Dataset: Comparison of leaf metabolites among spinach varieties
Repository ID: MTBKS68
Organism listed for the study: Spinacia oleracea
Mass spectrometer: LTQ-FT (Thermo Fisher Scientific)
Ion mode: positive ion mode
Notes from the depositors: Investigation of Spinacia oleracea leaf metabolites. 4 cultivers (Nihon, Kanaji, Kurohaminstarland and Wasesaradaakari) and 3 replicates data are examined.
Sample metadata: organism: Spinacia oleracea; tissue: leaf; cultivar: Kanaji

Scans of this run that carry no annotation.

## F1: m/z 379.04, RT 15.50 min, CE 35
310.00 33
310.96 100

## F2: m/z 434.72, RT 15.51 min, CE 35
179.10 1
213.17 4
226.26 9
298.18 3
308.03 5
312.70 1
313.34 5
326.14 76
327.11 2
328.77 16
329.37 2
331.23 100
332.28 2
382.11 5
416.29 5
417.13 2
425.68 8
426.42 2

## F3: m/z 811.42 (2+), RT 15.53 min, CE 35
666.23 14
667.03 5
679.96 18
680.66 42
722.96 14
727.90 4
736.78 100
737.45 29
788.51 21
793.62 10
802.07 3
994.65 4
1065.42 3
1066.49 8
1164.51 6
1165.49 17
1166.60 5
1222.58 10

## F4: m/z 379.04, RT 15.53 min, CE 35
203.22 1
309.95 33
310.94 100

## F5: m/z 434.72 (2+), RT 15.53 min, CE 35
213.08 4
226.25 6
272.07 2
298.15 3
308.10 6
313.28 7
326.13 59
328.70 13
331.15 76
382.34 5
416.23 2
417.18 2
425.76 6
538.14 61
539.09 2
543.20 100
544.26 7
656.37 7

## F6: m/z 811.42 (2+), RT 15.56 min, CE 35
666.05 9
680.21 56
680.93 19
722.72 6
723.42 11
728.32 6
736.68 100
737.35 33
788.53 21
793.74 9
994.36 4
995.34 4
1065.59 6
1066.48 6
1164.50 8
1165.50 19
1166.56 6
1222.47 14

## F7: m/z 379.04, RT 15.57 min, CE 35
203.24 1
310.14 39
311.00 100
361.04 1

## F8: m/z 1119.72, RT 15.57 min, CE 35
684.50 32
781.38 100
864.19 31
1006.61 41

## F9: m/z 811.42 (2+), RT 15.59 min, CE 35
308.27 4
666.54 19
680.21 61
680.83 16
722.94 19
727.67 5
728.39 4
736.71 100
737.45 47
788.48 25
793.58 11
995.42 4
1065.65 5
1066.49 7
1164.60 13
1165.53 23
1166.61 7
1222.70 9

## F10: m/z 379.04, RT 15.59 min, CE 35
309.98 32
310.95 100
360.88 1

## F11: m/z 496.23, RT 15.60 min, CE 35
235.19 24
359.12 3
403.30 2
423.46 2
437.08 2
478.17 100

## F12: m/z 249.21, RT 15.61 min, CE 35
115.15 33
117.25 10
120.21 4
132.37 8
150.77 5
173.14 100
175.30 10
189.14 5
191.35 6
193.22 5
201.28 7
203.25 11
212.33 8
221.20 11
231.23 26
233.71 6
235.29 7
239.90 6
